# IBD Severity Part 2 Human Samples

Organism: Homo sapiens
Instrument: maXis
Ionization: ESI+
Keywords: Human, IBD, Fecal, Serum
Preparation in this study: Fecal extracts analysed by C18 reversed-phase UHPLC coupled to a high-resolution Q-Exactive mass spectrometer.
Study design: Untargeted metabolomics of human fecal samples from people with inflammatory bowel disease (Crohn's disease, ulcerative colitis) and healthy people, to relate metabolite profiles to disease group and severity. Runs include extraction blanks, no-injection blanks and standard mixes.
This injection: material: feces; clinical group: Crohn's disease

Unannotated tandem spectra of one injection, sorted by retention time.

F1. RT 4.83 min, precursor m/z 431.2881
**intense, 33-100%** 159.1151; 161.1311; 201.0509; 227.1799; 355.2608; 356.2616; 411.2208; 412.2259; 414.3460; 429.2298
**moderate, 8-33%** 109.1011; 121.1014; 143.0877; 163.0408; 166.0757; 199.1542; 225.1641; 314.1504; 365.8512; 377.1656; 387.0728; 393.2091

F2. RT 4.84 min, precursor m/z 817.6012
**intense, 33-100%** 355.2632; 373.2753
**moderate, 8-33%** 356.2664; 374.2788; 391.2859
**faint, 0-8%** 337.2555; 375.2836; 392.2879

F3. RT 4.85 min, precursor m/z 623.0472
**intense, 33-100%** 477.9889; 540.0054
**moderate, 8-33%** 393.9691; 413.9773; 415.9713; 455.9883; 475.9944; 541.0094; 558.0161
**faint, 0-8%** 331.9527; 351.9608

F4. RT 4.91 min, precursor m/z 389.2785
**intense, 33-100%** 95.0853; 107.0856; 145.1020; 157.1019; 159.1177; 227.1440; 335.2373; 353.2479
**moderate, 8-33%** 93.0705; 119.0862; 121.1021; 123.0807; 133.1023; 171.1169; 173.1327; 183.1171; 185.1337; 197.1327; 199.1485; 201.0471; 209.1327; 211.1491; 223.1491; 229.1587; 245.1551; 259.1711; 317.2272; 371.2576

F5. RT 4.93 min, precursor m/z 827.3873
**intense, 33-100%** 145.0499; 319.2272; 422.1715; 824.3470; 824.8450; 825.3794
**moderate, 8-33%** 127.0396; 163.0591; 325.1061; 427.2458; 625.7988; 759.2793; 824.8863; 825.8674

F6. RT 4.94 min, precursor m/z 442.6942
**intense, 33-100%** 422.1699; 422.6713
**moderate, 8-33%** 272.0651; 279.0394; 423.1738; 431.1762
**faint, 0-8%** 121.1016; 133.1019; 255.2103; 261.0287; 350.1506

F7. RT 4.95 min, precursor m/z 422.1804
**intense, 33-100%** 121.1012; 133.1019; 147.1153; 158.9984; 219.0171; 243.0177; 255.2093; 261.0269; 263.0598; 272.0677; 279.0398; 303.0371; 350.1493
**moderate, 8-33%** 105.0710; 107.0894; 109.1028; 123.1160; 145.1033; 149.1335; 177.0067; 191.0392; 199.1568; 201.0077; 301.2190; 321.0488; 363.0555; 387.2532; 399.0758

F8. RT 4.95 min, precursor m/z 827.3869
**intense, 33-100%** 163.0616; 301.2105; 349.0724; 422.1675; 427.2471; 665.2548; 824.3628; 824.8685; 825.3565
**moderate, 8-33%** 320.2277; 423.1513; 427.1487; 515.3631; 622.0267

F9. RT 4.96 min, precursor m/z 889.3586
**intense, 33-100%** 843.3301
**moderate, 8-33%** 827.3651; 828.3894; 844.3348
**faint, 0-8%** 369.2358; 375.3001; 405.2658; 543.6760; 717.0248; 845.3464; 849.3696; 886.3224; 887.3135

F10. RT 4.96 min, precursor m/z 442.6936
**intense, 33-100%** 422.1700; 422.6716
**moderate, 8-33%** 121.1010; 219.0182; 255.2132; 263.0608; 272.0642; 279.0414; 423.1700; 431.1773
**faint, 0-8%** 107.0870; 147.1164; 149.1319; 173.1348; 191.0372; 200.0487; 231.0148; 243.0201; 261.0249; 301.2189; 303.0399; 321.0477; 424.1663

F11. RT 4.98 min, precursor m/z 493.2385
**intense, 33-100%** 252.1384; 282.1489
**moderate, 8-33%** 196.1131; 224.0851; 253.1400; 283.1488; 463.2166
**faint, 0-8%** 181.0976; 188.9206; 211.1155; 250.1194; 349.1677; 408.8079; 493.2349

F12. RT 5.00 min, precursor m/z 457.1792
**intense, 33-100%** 211.1113; 238.1234; 268.1331
**moderate, 8-33%** 91.0542; 103.0547; 117.0704; 167.0857; 181.1024; 182.0975; 210.0919; 212.1125; 239.1275
**faint, 0-8%** 104.0528; 222.1043; 250.1264; 269.1355
